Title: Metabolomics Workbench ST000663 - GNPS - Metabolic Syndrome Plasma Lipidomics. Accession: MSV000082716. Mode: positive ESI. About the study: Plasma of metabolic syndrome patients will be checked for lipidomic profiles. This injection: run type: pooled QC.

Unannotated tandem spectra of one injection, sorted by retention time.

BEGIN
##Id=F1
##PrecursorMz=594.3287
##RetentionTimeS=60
#Ion m/z	norm. int. (%)
88.112	12
281.046	1
341.015	2
451.163	5
464.995	9
538.264	18
594.335	100
END

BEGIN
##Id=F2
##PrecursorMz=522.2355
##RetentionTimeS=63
#Ion m/z	norm. int. (%)
88.112	13
257.969	15
260.998	4
393.061	9
393.080	9
393.099	25
449.142	100
462.259	5
505.239	10
505.258	10
522.236	72
END

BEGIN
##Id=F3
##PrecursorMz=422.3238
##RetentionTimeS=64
#Ion m/z	norm. int. (%)
85.035	3
349.095	32
405.163	28
405.189	9
422.322	100
END

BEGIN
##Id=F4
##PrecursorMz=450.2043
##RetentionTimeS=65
#Ion m/z	norm. int. (%)
107.090	11
119.084	61
119.091	34
135.074	3
287.094	18
415.336	11
433.144	16
433.177	100
433.190	45
450.201	63
END

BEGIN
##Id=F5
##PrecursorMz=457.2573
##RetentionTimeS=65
#Ion m/z	norm. int. (%)
59.063	8
133.098	25
135.080	15
161.130	100
235.208	8
256.982	8
274.957	17
276.935	4
316.994	23
337.195	14
337.206	35
337.224	9
355.227	5
397.185	10
439.352	16
457.261	77
END

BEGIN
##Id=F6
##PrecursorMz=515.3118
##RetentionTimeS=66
#Ion m/z	norm. int. (%)
59.061	15
100.113	5
119.084	3
120.088	2
232.059	2
394.869	2
498.258	2
515.311	100
END

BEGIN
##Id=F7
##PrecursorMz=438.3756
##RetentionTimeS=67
#Ion m/z	norm. int. (%)
59.064	13
88.112	24
133.088	32
149.025	27
177.105	7
239.152	100
256.964	54
274.973	28
337.203	21
403.230	23
438.379	71
END

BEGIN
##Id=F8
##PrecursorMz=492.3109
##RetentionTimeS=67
#Ion m/z	norm. int. (%)
102.126	5
184.074	95
251.046	33
307.105	39
363.173	100
372.221	26
419.233	79
475.289	85
END

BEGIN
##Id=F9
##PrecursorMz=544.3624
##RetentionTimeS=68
#Ion m/z	norm. int. (%)
86.101	6
88.112	31
124.995	15
135.081	5
179.994	12
184.074	83
185.069	12
224.013	14
227.080	7
330.990	4
438.198	10
440.096	10
526.114	21
526.307	5
526.330	5
544.369	100
END

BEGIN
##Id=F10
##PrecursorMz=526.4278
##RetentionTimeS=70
#Ion m/z	norm. int. (%)
89.063	4
133.085	8
177.108	9
249.184	15
267.192	41
279.231	18
327.204	48
473.349	6
473.368	6
491.372	16
491.396	9
509.387	18
509.396	6
526.430	100
END

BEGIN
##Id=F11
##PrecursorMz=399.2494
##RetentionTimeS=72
#Ion m/z	norm. int. (%)
107.086	4
117.070	10
119.088	4
133.062	12
135.080	17
136.083	8
137.087	3
199.064	13
264.125	6
264.141	12
265.130	38
299.154	12
338.964	48
399.253	100
END

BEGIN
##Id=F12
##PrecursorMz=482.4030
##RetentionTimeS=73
#Ion m/z	norm. int. (%)
124.999	8
133.088	9
184.074	100
223.068	7
227.027	4
279.238	10
281.052	24
283.178	11
299.057	11
299.257	7
355.069	14
401.342	5
429.087	20
429.343	30
447.093	7
447.351	13
447.369	4
464.313	12
465.112	4
465.360	24
465.386	4
482.409	18
END

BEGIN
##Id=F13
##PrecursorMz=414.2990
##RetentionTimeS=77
#Ion m/z	norm. int. (%)
119.087	13
133.064	9
135.081	12
207.101	8
263.127	22
397.200	100
END

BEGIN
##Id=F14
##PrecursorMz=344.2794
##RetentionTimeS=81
#Ion m/z	norm. int. (%)
93.070	3
95.086	5
119.087	3
121.105	4
139.111	4
152.059	4
168.053	4
171.106	4
215.029	10
225.175	3
233.040	3
251.046	5
277.218	9
291.236	9
295.236	4
309.244	8
309.279	5
327.080	100
327.204	12
344.281	11
END

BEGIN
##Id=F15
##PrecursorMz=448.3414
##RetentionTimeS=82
#Ion m/z	norm. int. (%)
267.001	42
268.961	4
268.981	18
285.015	30
291.005	4
307.026	7
325.048	38
329.006	20
353.073	46
413.105	99
448.339	100
END

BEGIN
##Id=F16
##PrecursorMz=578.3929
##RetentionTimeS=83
#Ion m/z	norm. int. (%)
184.074	11
502.327	4
520.339	100
578.395	11
END

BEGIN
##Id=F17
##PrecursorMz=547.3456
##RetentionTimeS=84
#Ion m/z	norm. int. (%)
89.058	5
90.066	3
104.107	3
121.064	3
133.086	5
165.093	8
184.077	15
185.083	14
186.082	8
209.119	7
248.210	10
291.228	21
292.236	8
403.239	9
404.243	11
491.265	5
503.320	3
529.368	11
530.377	68
547.346	100
END

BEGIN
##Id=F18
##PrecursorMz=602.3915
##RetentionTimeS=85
#Ion m/z	norm. int. (%)
104.111	8
184.073	30
479.184	21
481.168	11
486.284	13
540.257	6
544.348	100
550.305	15
END

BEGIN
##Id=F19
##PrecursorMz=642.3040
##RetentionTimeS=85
#Ion m/z	norm. int. (%)
104.108	5
343.180	2
343.203	22
479.192	8
523.211	4
582.273	11
582.291	18
582.312	2
625.328	2
642.311	100
END

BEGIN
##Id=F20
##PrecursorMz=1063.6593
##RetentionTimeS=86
#Ion m/z	norm. int. (%)
483.287	1
520.336	6
525.347	1
526.340	1
526.355	1
542.323	12
543.318	15
544.337	4
1063.668	100
END

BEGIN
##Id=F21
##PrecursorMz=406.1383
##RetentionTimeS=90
#Ion m/z	norm. int. (%)
149.046	25
167.056	9
191.001	5
192.983	3
207.031	56
209.012	8
223.063	100
225.043	31
227.025	4
265.022	13
267.000	4
281.050	66
297.082	52
299.058	9
355.070	12
371.099	5
389.110	62
END

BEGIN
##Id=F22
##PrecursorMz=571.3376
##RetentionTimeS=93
#Ion m/z	norm. int. (%)
104.108	32
105.110	6
125.006	7
184.072	100
185.073	8
185.084	13
448.029	18
511.327	20
553.365	14
553.399	27
END

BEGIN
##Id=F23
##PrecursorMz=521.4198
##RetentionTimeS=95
#Ion m/z	norm. int. (%)
86.097	4
87.099	10
104.108	11
105.109	5
125.002	7
126.003	5
184.071	70
185.079	40
195.041	17
337.268	16
355.257	8
375.366	12
400.974	12
457.398	3
485.416	23
503.338	48
503.391	25
503.416	27
521.417	100
END

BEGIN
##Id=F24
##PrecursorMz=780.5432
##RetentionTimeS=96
#Ion m/z	norm. int. (%)
89.061	1
104.108	1
133.084	2
261.230	1
305.251	1
459.252	1
485.332	1
496.323	1
497.348	1
502.350	15
518.319	3
519.319	1
598.274	1
697.264	1
763.490	1
763.531	11
780.548	100
END

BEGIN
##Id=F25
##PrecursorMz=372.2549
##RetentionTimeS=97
#Ion m/z	norm. int. (%)
91.057	8
103.038	30
119.084	100
122.066	13
142.079	4
159.117	29
165.092	17
207.103	53
228.138	9
229.132	4
229.144	13
327.195	16
355.108	11
END

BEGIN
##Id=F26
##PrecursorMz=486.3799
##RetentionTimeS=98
#Ion m/z	norm. int. (%)
177.119	9
189.167	5
391.351	4
405.369	24
415.348	11
433.362	33
451.375	36
469.400	70
486.379	100
END

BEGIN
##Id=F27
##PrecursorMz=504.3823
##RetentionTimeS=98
#Ion m/z	norm. int. (%)
133.093	7
327.203	15
335.258	8
360.210	4
361.214	48
363.267	12
363.294	46
363.310	8
407.343	17
445.282	27
486.349	9
487.281	14
487.325	14
487.352	100
END

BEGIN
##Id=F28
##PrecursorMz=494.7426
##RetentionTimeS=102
#Ion m/z	norm. int. (%)
104.107	10
117.011	12
147.017	11
165.022	12
165.030	4
183.042	36
229.004	57
363.169	6
435.164	100
435.199	20
477.214	44
477.245	27
478.321	7
END

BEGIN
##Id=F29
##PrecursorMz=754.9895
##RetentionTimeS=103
#Ion m/z	norm. int. (%)
104.107	7
184.075	21
459.250	33
478.329	5
496.341	63
497.339	4
518.323	100
591.201	8
694.401	6
754.988	95
END

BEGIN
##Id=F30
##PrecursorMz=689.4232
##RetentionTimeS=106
#Ion m/z	norm. int. (%)
104.111	9
184.069	2
184.083	2
195.128	2
400.984	7
485.273	11
544.331	20
545.341	9
545.365	3
560.311	9
569.274	12
569.317	9
627.237	6
627.334	11
629.323	11
629.439	9
672.472	13
689.423	100
END

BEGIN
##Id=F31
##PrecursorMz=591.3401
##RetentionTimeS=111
#Ion m/z	norm. int. (%)
59.062	3
135.063	4
478.050	15
511.445	18
541.835	2
591.344	100
END

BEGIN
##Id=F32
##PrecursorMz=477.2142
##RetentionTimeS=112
#Ion m/z	norm. int. (%)
147.021	10
165.030	19
183.040	16
183.052	4
229.003	37
319.184	4
379.107	14
435.171	100
477.212	82
END

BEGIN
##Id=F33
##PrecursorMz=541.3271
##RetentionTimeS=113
#Ion m/z	norm. int. (%)
104.108	14
184.071	2
321.212	4
328.202	2
372.190	3
373.130	6
393.163	29
411.176	6
435.163	2
435.185	6
446.961	3
455.198	3
461.202	10
463.014	2
481.188	5
488.413	2
504.348	8
505.422	3
506.448	4
511.798	5
523.433	10
541.331	100
END

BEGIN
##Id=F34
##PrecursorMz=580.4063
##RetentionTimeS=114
#Ion m/z	norm. int. (%)
104.109	4
184.072	17
439.753	5
457.188	4
504.340	4
522.355	100
580.403	23
END

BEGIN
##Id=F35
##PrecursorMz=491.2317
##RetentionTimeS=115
#Ion m/z	norm. int. (%)
147.019	8
165.032	16
183.044	36
211.129	17
229.003	100
239.155	13
249.193	5
275.196	6
379.111	36
435.163	76
435.184	55
456.341	18
474.188	8
END

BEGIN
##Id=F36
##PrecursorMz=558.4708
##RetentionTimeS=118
#Ion m/z	norm. int. (%)
69.069	4
123.119	7
129.087	5
165.161	7
217.188	4
225.186	27
245.228	8
253.247	13
261.207	22
263.235	30
281.245	100
299.262	56
301.061	7
317.267	45
355.057	8
357.058	5
441.170	8
469.403	29
505.428	48
523.430	15
523.444	44
541.448	45
END

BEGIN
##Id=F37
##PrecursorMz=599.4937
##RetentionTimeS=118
#Ion m/z	norm. int. (%)
59.062	5
219.177	5
319.195	100
337.205	29
435.177	5
453.187	3
477.181	4
526.288	9
599.489	58
END

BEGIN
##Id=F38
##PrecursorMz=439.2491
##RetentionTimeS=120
#Ion m/z	norm. int. (%)
101.021	3
111.046	4
119.082	4
133.066	8
133.099	10
135.079	11
161.133	10
199.115	4
207.101	9
214.954	6
263.127	9
305.171	4
319.195	100
337.201	9
337.219	9
379.218	22
379.250	4
439.249	89
END

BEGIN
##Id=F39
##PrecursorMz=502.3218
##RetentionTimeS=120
#Ion m/z	norm. int. (%)
86.100	2
104.109	2
319.177	4
443.252	27
443.291	2
459.256	10
461.213	7
467.156	2
485.353	4
502.329	100
END

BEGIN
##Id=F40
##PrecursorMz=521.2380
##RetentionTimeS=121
#Ion m/z	norm. int. (%)
83.049	7
104.108	21
111.133	6
147.023	5
184.071	17
195.046	24
259.014	5
313.069	7
391.352	22
401.197	37
405.376	7
418.965	16
461.202	30
465.185	33
467.392	12
479.228	25
492.351	17
494.295	13
503.408	100
503.429	15
510.330	9
510.349	31
END

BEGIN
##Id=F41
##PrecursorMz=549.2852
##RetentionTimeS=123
#Ion m/z	norm. int. (%)
59.064	4
104.110	21
119.086	13
120.092	12
184.072	54
185.075	16
243.102	3
397.196	4
398.210	4
489.316	7
490.240	7
518.795	10
531.269	13
531.297	10
531.358	28
532.278	100
END

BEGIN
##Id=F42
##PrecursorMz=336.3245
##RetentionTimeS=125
#Ion m/z	norm. int. (%)
57.075	3
81.071	6
83.082	5
97.101	4
98.974	6
109.105	18
119.085	8
121.099	8
133.097	4
147.075	7
203.179	11
254.252	12
256.964	6
257.975	3
258.960	21
276.087	6
301.281	13
319.210	7
319.287	83
336.329	100
END

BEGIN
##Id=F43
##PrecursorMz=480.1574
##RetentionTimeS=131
#Ion m/z	norm. int. (%)
149.044	11
167.055	7
207.032	31
209.011	4
223.064	86
225.043	18
265.020	7
266.999	11
281.051	100
285.010	3
297.083	56
299.061	22
341.019	5
355.070	38
371.101	43
429.088	5
445.121	16
463.132	43
480.157	11
END

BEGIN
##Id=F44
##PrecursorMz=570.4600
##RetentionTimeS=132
#Ion m/z	norm. int. (%)
89.063	46
177.113	39
403.038	20
445.036	24
456.134	12
497.079	100
511.215	13
535.459	26
END

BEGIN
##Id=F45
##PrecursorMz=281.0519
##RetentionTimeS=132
#Ion m/z	norm. int. (%)
73.049	3
98.974	3
98.984	2
178.996	2
205.016	4
207.028	7
248.984	24
265.019	33
267.009	3
281.053	100
END

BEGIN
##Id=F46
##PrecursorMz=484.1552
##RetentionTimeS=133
#Ion m/z	norm. int. (%)
149.044	11
209.022	27
209.028	9
223.062	25
224.067	5
225.062	79
227.041	9
227.055	14
268.996	15
283.050	100
284.067	26
285.042	47
285.065	16
299.082	37
300.068	21
301.082	48
359.063	23
375.093	74
433.078	6
449.104	26
467.124	53
END

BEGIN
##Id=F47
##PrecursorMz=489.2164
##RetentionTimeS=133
#Ion m/z	norm. int. (%)
147.019	15
165.032	4
175.016	6
241.065	5
254.984	5
321.030	57
377.090	100
433.152	60
489.212	80
END

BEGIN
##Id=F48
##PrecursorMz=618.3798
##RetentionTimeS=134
#Ion m/z	norm. int. (%)
88.113	20
531.264	2
531.297	2
618.377	100
END

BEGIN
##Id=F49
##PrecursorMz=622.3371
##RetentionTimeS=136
#Ion m/z	norm. int. (%)
184.072	19
447.219	9
503.251	4
562.323	24
587.202	3
620.322	5
622.341	100
END

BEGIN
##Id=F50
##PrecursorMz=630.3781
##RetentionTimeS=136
#Ion m/z	norm. int. (%)
83.081	1
100.115	8
119.086	5
263.136	4
373.106	1
397.194	3
531.259	2
531.280	5
630.379	100
END

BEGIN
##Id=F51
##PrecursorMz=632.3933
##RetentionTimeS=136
#Ion m/z	norm. int. (%)
100.114	2
102.128	18
299.262	2
632.401	100
END

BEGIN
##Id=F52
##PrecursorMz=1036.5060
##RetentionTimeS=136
#Ion m/z	norm. int. (%)
104.109	4
531.279	100
547.363	6
548.290	21
1036.514	56
END

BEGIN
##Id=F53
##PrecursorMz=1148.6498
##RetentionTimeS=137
#Ion m/z	norm. int. (%)
88.114	10
524.363	5
546.363	10
618.357	5
618.380	100
850.631	24
END

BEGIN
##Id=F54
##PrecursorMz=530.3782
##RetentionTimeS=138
#Ion m/z	norm. int. (%)
86.098	2
274.270	4
341.306	26
347.312	11
471.300	51
495.095	2
530.379	100
END

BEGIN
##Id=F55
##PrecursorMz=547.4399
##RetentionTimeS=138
#Ion m/z	norm. int. (%)
146.983	24
341.300	7
341.319	4
342.303	18
487.272	16
487.309	12
487.325	5
488.283	100
547.445	43
END

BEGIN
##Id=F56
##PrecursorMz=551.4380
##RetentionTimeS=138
#Ion m/z	norm. int. (%)
117.076	3
119.085	28
119.103	5
120.091	18
134.065	5
237.166	5
238.166	18
295.193	75
298.140	13
309.117	8
309.134	8
313.207	48
384.130	12
414.217	6
459.138	3
491.194	13
519.094	10
534.279	17
534.295	42
535.140	10
551.433	100
END

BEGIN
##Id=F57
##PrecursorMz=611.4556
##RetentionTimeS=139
#Ion m/z	norm. int. (%)
155.105	4
184.070	7
277.222	11
279.244	6
295.196	91
313.206	54
355.227	3
373.223	18
449.123	4
524.373	26
524.388	11
551.265	8
551.438	100
558.461	4
569.146	8
569.442	16
575.466	8
576.463	27
576.478	35
577.494	4
594.484	48
END

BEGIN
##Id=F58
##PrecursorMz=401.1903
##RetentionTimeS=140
#Ion m/z	norm. int. (%)
192.985	5
222.790	3
222.896	4
227.172	9
384.220	9
401.194	100
END

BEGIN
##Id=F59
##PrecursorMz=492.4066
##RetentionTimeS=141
#Ion m/z	norm. int. (%)
100.111	4
161.096	65
225.041	27
233.136	5
251.046	31
265.022	7
281.049	59
295.192	9
297.083	28
299.057	20
307.114	48
315.092	6
363.173	83
363.205	5
419.234	74
439.348	14
457.167	5
457.369	5
475.173	4
475.209	10
475.297	100
475.371	18
END

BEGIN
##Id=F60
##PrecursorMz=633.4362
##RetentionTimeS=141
#Ion m/z	norm. int. (%)
263.232	20
335.191	22
451.990	6
453.174	89
453.207	13
471.196	31
513.197	27
529.190	49
538.050	33
538.073	100
573.334	7
591.429	22
597.445	15
616.163	38
616.519	53
END
